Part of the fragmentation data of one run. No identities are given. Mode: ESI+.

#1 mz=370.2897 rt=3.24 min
<mz>152.0590 153.0656 215.0226 233.0357 327.0764 329.2377 353.3051 370.2908</mz>
<y>14 2 3 20 71 95 6 100</y>

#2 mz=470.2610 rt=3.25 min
<mz>59.0513 327.0723 329.2419 356.2133 369.3122 370.2562 370.2834 397.3341 415.2673 421.2538 453.3128 456.3081 456.3222 456.3409 456.4032 470.2603</mz>
<y>3 12 34 6 6 10 19 4 9 5 11 9 8 5 100 39</y>

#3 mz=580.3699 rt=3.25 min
<mz>104.1175 184.0672 219.1699 267.2509 327.0786 329.2334 329.2466 370.2865 370.3086 415.2889 435.3820 439.2899 453.3002 456.3599 456.4058 470.2443 470.2764 470.3336 524.3712 545.3973</mz>
<y>2 23 36 3 38 4 22 31 15 12 8 17 9 13 100 53 13 30 42 21</y>

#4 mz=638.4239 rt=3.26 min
<mz>59.0618 602.3540 618.1750 618.3278 621.3037 638.4251</mz>
<y>14 8 5 100 3 36</y>

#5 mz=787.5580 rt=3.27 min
<mz>309.2025 327.2198 345.2307 383.2451 401.2541 443.2647 461.2734 475.2929 503.2868 593.3692 602.3370 618.1771 618.3235 621.3026 635.4851 638.3059 638.3567 638.4228 653.4945 667.5089 727.5367 787.5580</mz>
<y>3 10 9 7 8 73 3 3 2 3 5 3 50 6 7 8 3 61 4 22 35 100</y>

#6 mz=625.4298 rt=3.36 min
<mz>369.3337 515.3080 574.3813 625.4294</mz>
<y>6 72 100 72</y>

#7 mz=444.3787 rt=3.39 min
<mz>59.0616 180.1766 203.1270 214.1794 228.1959 244.1917 245.1745 276.2399 277.2178 301.1343 315.1750 333.2419 399.2544 413.2652 431.1787 431.2170 431.2361 431.2515 431.3203 431.3502 431.3843 444.3787</mz>
<y>100 3 3 3 6 4 4 3 2 3 5 3 3 61 7 7 3 21 9 7 45 99</y>

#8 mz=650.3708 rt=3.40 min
<mz>184.0722 369.3324 534.3898 552.4010 650.3690</mz>
<y>28 2 14 100 18</y>

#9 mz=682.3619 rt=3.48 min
<mz>353.1883 531.2775 581.2759 637.3300 659.2869 665.3290 665.3513 677.2987 682.3633</mz>
<y>2 1 4 31 36 1 1 3 100</y>

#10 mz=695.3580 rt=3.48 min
<mz>59.0619 353.1866 580.5404 581.2715 637.3047 637.3368 659.2873 659.3279 665.3394 682.3628 695.3569</mz>
<y>10 1 3 3 4 15 5 1 2 52 100</y>

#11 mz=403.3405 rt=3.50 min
<mz>59.0703 81.0705 149.0208 163.1496 316.9513 385.3304 385.3513 403.3415</mz>
<y>13 4 85 16 15 100 16 37</y>

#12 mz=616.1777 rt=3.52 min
<mz>215.1419 223.0504 279.1186 453.1195 498.1430 509.1838 531.2645 531.2748 531.4377 548.4605 557.1606 565.2438 582.2485 582.2832 582.4368 582.4801 616.1743</mz>
<y>1 2 2 3 1 7 2 1 1 1 11 21 1 3 1 1 100</y>

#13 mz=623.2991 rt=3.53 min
<mz>59.0621 498.1548 557.1607 565.2456 616.1724 616.3835 623.2975</mz>
<y>2 2 16 5 100 3 14</y>

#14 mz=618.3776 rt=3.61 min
<mz>88.1132 119.0830 228.2644 335.2256 397.2034 531.2661 558.1701 559.1659 589.2568 589.3253 589.4023 589.4503 601.4380 618.3778</mz>
<y>31 4 8 2 4 16 4 7 8 100 6 3 4 100</y>

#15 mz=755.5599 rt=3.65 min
<mz>126.0209 177.0907 337.2483 355.2614 397.2868 462.2645 480.2751 498.2862 503.2782 531.2717 576.3271 702.5129 720.5087 738.5317 755.5556</mz>
<y>7 9 6 6 3 26 100 52 3 3 3 58 3 32 38</y>

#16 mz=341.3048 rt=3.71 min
<mz>57.0365 57.0730 95.0906 149.0218 324.1568 341.3024</mz>
<y>5 9 7 31 4 100</y>

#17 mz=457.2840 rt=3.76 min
<mz>121.0278 149.0223 167.0325 279.1555 341.2335 345.1599 359.2483 391.2820 397.2870 401.2233 457.2828</mz>
<y>2 100 6 5 4 2 3 15 3 9 15</y>

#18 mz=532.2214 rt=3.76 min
<mz>133.0632 147.0203 147.1188 165.0306 210.9896 305.0299 341.2346 345.1564 355.2528 359.2436 361.0947 373.2599 391.2922 397.2917 397.3008 401.2189 415.3017 417.1567 457.2825 457.3122 457.3624 532.2194</mz>
<y>4 11 5 11 5 7 12 9 6 15 9 4 7 5 4 26 8 72 38 11 14 100</y>

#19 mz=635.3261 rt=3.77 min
<mz>163.1107 219.1731 223.0509 241.1939 271.2035 279.1152 335.1790 361.0943 401.2270 411.0725 413.2854 417.1587 457.2798 467.1394 473.2607 523.1994 532.2170 532.3464 579.2621 618.1885 633.2782 635.3220</mz>
<y>5 9 2 1 2 3 2 4 2 2 2 12 2 9 1 23 13 4 25 3 1 100</y>

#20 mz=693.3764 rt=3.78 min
<mz>59.0623 177.0896 459.2528 598.4229 617.1663 617.1823 633.1688 635.3204 658.3105 658.3545 658.4242 658.4855 693.3759</mz>
<y>10 21 4 4 2 2 5 6 44 2 2 95 100</y>

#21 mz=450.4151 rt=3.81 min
<mz>59.0619 60.0649 60.0823 89.0619 133.0874 149.0211 151.0943 167.0328 177.1255 207.2079 229.1545 347.3153 383.3282 383.3510 390.3670 391.2789 401.2108 401.2269 401.3388 415.3613 433.1560 433.3875</mz>
<y>99 11 14 8 8 5 15 6 3 2 3 68 21 4 4 8 6 2 100 3 3 28</y>

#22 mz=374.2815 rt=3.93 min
<mz>57.0732 88.1124 88.8919 128.9532 147.0817 165.0971 175.1098 205.1307 228.1800 231.0866 267.8861 274.1548 291.0978 291.2278 300.2298 301.2614 301.2982 315.1849 319.2118 319.2967 357.1146 374.2808</mz>
<y>1 4 2 3 1 3 1 4 4 4 1 4 3 5 3 1 1 5 5 30 1 100</y>

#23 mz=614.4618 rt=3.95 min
<mz>133.0641 177.0898 184.0707 413.2667 414.2672 415.2284 415.2494 453.3367 461.3623 478.3264 478.3617 478.3894 496.2601 496.3384 496.3715 496.4253 555.1648 555.3342 614.4601</mz>
<y>4 42 3 1 4 5 3 4 1 2 3 1 1 17 22 3 2 1 100</y>

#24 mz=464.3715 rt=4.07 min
<mz>74.0968 171.1358 175.1498 315.3008 317.3178 333.3141 351.3226 351.3415 361.3154 379.3250 397.2731 402.0401 414.2664 415.2747 415.2998 421.3312 421.3865 430.3885 439.3380 439.3692 456.3684 464.3752</mz>
<y>46 17 6 14 5 28 41 5 21 8 5 4 4 34 9 10 4 28 100 4 35 12</y>

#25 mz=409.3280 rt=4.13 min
<mz>57.0717 71.0860 113.1315 149.0224 150.0257 167.0330 168.0358 279.1574 280.1611 392.2861 409.3271</mz>
<y>3 3 2 100 47 14 8 5 9 57 17</y>

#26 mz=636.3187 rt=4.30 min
<mz>563.2295 588.4363 589.2827 606.4471 619.2921 636.3189</mz>
<y>4 4 11 36 100 9</y>

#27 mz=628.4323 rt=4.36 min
<mz>133.0636 177.0895 184.0723 294.2413 355.0679 371.1004 374.2318 415.2303 423.3792 485.3467 562.4188 569.3542 580.4316 610.4448 611.4283</mz>
<y>4 45 12 3 2 3 3 8 2 3 9 51 100 6 13</y>

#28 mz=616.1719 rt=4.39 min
<mz>184.0717 185.0747 557.1614 589.4446 607.4536 616.1757</mz>
<y>3 1 16 8 58 100</y>

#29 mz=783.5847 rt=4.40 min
<mz>126.0222 184.0725 337.2530 355.2614 393.2971 413.2605 462.2676 480.2772 498.2884 616.1771 647.4384 647.5128 676.2411 748.5538 765.5195 766.5654 783.5814</mz>
<y>4 27 9 5 4 2 22 100 51 12 3 57 2 5 3 26 83</y>

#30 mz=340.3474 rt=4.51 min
<mz>57.0717 69.0709 83.0846 98.1038 135.1155 136.1215 149.1315 150.1346 163.1451 177.1641 296.3291 303.3040 305.3088 321.3145 323.3201 338.3398 340.3471</mz>
<y>2 2 2 2 2 2 3 2 2 2 3 11 7 15 14 73 100</y>

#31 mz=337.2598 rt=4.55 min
<mz>57.0735 59.0597 69.0727 81.0701 83.0867 95.0863 100.0786 111.1198 121.0993 123.1240 125.0997 125.1099 135.1143 176.0809 181.1548 192.0868 212.1264 226.2149 254.1619 296.2017 303.2989 321.3161</mz>
<y>22 9 8 4 11 5 8 19 8 13 8 5 7 3 9 13 10 32 15 16 60 100</y>

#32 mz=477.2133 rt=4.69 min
<mz>147.1155 159.0789 193.0401 213.1625 215.1415 223.0503 241.0609 243.1728 271.2040 279.1131 297.1219 305.0325 335.1756 361.0949 417.1574 477.2145</mz>
<y>3 3 2 4 11 16 3 4 19 28 2 14 56 38 100 5</y>

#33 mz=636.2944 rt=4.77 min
<mz>184.0696 216.1445 223.0502 224.0544 241.0621 242.0673 279.1133 280.1151 297.1222 336.1770 398.0622 453.1177 454.1252 509.1779 510.1858 565.2440 566.2443 566.4516 569.2326 570.2370 621.3051</mz>
<y>6 2 12 8 3 2 10 5 2 4 4 12 15 41 56 44 61 100 3 5 5</y>

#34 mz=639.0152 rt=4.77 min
<mz>215.1415 223.0507 224.0540 271.2046 272.2082 279.1136 280.1171 335.1761 336.1796 397.0578 453.1200 454.1245 509.1821 510.1855 565.2450 566.2478 620.3213 621.3051 622.3086 623.3516 623.9384 624.1342</mz>
<y>3 8 3 6 4 9 5 10 7 3 13 9 38 27 20 35 2 36 100 3 5 2</y>

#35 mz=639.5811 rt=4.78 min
<mz>223.0504 224.0536 271.2042 272.2074 279.1132 280.1166 335.1754 336.1789 453.1198 454.1236 509.1818 510.1850 565.2449 566.2463 620.3222 621.3076 622.3075 623.3429 623.7701 623.9362 624.1311 624.3215</mz>
<y>7 4 6 7 9 7 10 12 10 14 23 43 11 48 4 6 100 13 3 8 7 5</y>

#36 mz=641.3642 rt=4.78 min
<mz>223.0504 224.0540 272.2065 279.1133 280.1163 336.1782 453.1199 454.1234 455.1243 456.1295 509.1825 510.1852 511.1884 512.1911 566.2475 567.2524 568.2542 622.3083 623.3139 624.3168</mz>
<y>5 3 3 4 4 3 5 9 2 2 7 22 8 11 5 4 11 13 5 100</y>

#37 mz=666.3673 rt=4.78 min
<mz>509.1828 565.2436 621.3075 643.2902 666.3652</mz>
<y>8 6 89 30 100</y>

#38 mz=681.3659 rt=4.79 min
<mz>223.0503 271.2043 279.1128 335.1756 453.1205 509.1835 565.2462 621.3068 681.3692</mz>
<y>3 3 4 6 6 31 25 100 6</y>

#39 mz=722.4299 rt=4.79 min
<mz>102.1278 223.0503 279.1131 335.1753 453.1202 509.1828 565.2429 621.3073 722.4253</mz>
<y>25 2 2 2 4 16 10 75 100</y>

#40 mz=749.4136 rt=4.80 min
<mz>87.0556 129.1013 279.1128 433.1508 453.1218 509.1827 565.2426 621.3060 643.2900 722.4230</mz>
<y>5 30 2 4 2 9 5 99 2 100</y>

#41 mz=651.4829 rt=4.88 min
<mz>225.1639 253.1912 254.2077 261.1147 271.2005 307.2394 311.2353 325.2484 335.2333 341.2455 353.2461 371.2547 389.2671 606.3149 611.5048 621.3172 629.5144 634.5037 646.2958 646.4760 646.5345 651.4908</mz>
<y>1 4 1 3 3 3 1 2 6 3 31 33 33 6 3 1 4 2 24 1 16 100</y>

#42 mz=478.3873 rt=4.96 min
<mz>88.0758 88.1123 301.1385 413.2621 418.1530 478.3853</mz>
<y>3 100 6 85 2 37</y>

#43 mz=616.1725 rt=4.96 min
<mz>149.0341 293.2338 301.1396 362.1017 413.2608 413.2877 433.3373 478.3045 478.3441 478.3883 478.4381 478.4727 498.1511 557.1624 616.1724</mz>
<y>1 1 2 1 14 1 1 1 2 21 1 1 2 11 100</y>

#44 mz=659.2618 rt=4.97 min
<mz>478.3961 498.1416 557.1590 616.1739 616.4222 616.4576 659.2626</mz>
<y>1 2 12 65 2 3 100</y>

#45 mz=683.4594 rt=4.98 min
<mz>59.0618 567.2550 616.1630 621.2996 622.3027 623.3124 623.4066 643.2888 659.2612 680.3648 680.4781 683.4560</mz>
<y>9 2 2 3 2 12 2 9 9 80 2 100</y>

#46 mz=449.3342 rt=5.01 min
<mz>59.0625 149.0226 167.0338 247.0345 279.1573 293.1830 391.2810 417.1533 419.1614 419.3135 426.3756 436.3387 437.3744 449.3370</mz>
<y>100 56 12 3 10 6 68 5 3 11 3 74 3 38</y>

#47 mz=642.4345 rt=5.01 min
<mz>105.0703 223.0499 279.1147 335.1787 453.1205 509.1842 535.2382 565.2443 591.2914 621.3081 625.4060 638.3359 642.4324</mz>
<y>2 3 4 2 5 20 2 21 3 100 13 7 6</y>

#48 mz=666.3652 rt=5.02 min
<mz>335.1741 433.1530 453.1207 509.1819 565.2445 621.3079 625.4094 642.4310 666.3659</mz>
<y>3 3 4 12 13 100 19 6 93</y>

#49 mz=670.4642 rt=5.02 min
<mz>279.1154 335.1731 385.2908 433.1631 453.1297 505.3483 509.1826 565.2432 621.3055 625.4051 638.3336 666.3654 670.4638</mz>
<y>3 3 4 4 4 3 17 13 96 19 3 100 35</y>

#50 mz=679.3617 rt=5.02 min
<mz>59.0615 59.0868 385.2991 433.1505 453.1227 505.3340 509.1830 565.2380 565.2503 619.1677 619.1860 621.3096 625.4065 638.3394 642.4211 666.3665 666.4308 670.4680 670.5178 677.2026 679.3603</mz>
<y>20 1 1 1 2 1 4 1 2 1 2 23 9 1 1 20 1 17 1 1 100</y>

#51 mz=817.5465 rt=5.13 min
<mz>163.1106 179.1053 184.0731 219.1736 364.1845 470.2277 526.2901 576.2672 582.3534 616.1721 632.3303 675.4210 675.5411 688.3936 744.4570 800.5245 817.5446</mz>
<y>7 3 46 16 3 8 5 12 2 2 22 3 100 53 20 8 94</y>

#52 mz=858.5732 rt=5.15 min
<mz>59.0623 455.3074 673.5150 688.3932 800.5742 822.5032 822.5867 845.5756 845.6635 845.6910 858.5701</mz>
<y>5 1 5 2 1 11 1 40 1 1 100</y>

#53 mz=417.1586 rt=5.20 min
<mz>147.1164 159.0744 165.0292 195.0201 215.1420 223.0479 229.0007 271.2079 279.1127 305.0387 335.1719 353.3016 353.3583 353.3833 361.0935 417.1576</mz>
<y>8 3 2 2 4 3 4 11 4 5 12 6 97 2 19 100</y>

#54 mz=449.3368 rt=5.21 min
<mz>59.0622 149.0232 167.0339 209.0865 279.1569 353.3673 391.2840 417.1351 417.1575 433.3265 436.3376 449.3359</mz>
<y>100 60 10 3 8 6 60 2 5 3 61 36</y>

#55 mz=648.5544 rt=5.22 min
<mz>337.2487 355.2613 373.2718 391.2827 425.3942 571.3709 630.4435 631.5276 648.5544</mz>
<y>4 28 35 40 3 49 100 3 14</y>

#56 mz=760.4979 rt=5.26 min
<mz>184.0721 549.4873 701.5540 702.5601 760.4977</mz>
<y>47 3 100 5 11</y>

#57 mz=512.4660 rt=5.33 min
<mz>149.0224 167.0331 279.1570 327.2002 391.2826 453.3955 512.4633</mz>
<y>100 6 5 3 18 3 35</y>

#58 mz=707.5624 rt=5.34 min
<mz>184.0722 500.4799 512.4630 524.4996 590.4501 608.4626 648.4908 707.5651</mz>
<y>13 2 5 14 7 98 26 100</y>

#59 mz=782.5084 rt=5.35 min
<mz>184.0722 217.1568 219.1737 260.1613 346.1771 500.4840 524.5015 564.3414 599.4835 608.4593 621.3370 634.3306 648.4917 707.5639 708.4307 723.4811 724.5477</mz>
<y>30 8 15 6 7 3 12 19 2 21 2 2 26 100 2 3 8</y>

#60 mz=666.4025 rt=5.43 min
<mz>415.1777 509.1853 621.3426 643.3242 649.3388</mz>
<y>3 3 100 46 4</y>

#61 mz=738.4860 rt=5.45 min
<mz>88.1131 184.0723 701.5572 738.4818</mz>
<y>3 48 100 28</y>

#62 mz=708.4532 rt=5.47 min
<mz>88.1124 385.2915 519.3661 533.3751 621.3438 653.4359 670.4640</mz>
<y>9 3 4 3 4 100 31</y>

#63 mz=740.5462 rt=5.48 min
<mz>88.1123 528.4719 652.4622 711.5302 740.5428</mz>
<y>5 23 35 100 53</y>

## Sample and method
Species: Mus musculus
Time: 10 months
Material: plasma
Treatment: maternal control diet plus BPA
Dataset: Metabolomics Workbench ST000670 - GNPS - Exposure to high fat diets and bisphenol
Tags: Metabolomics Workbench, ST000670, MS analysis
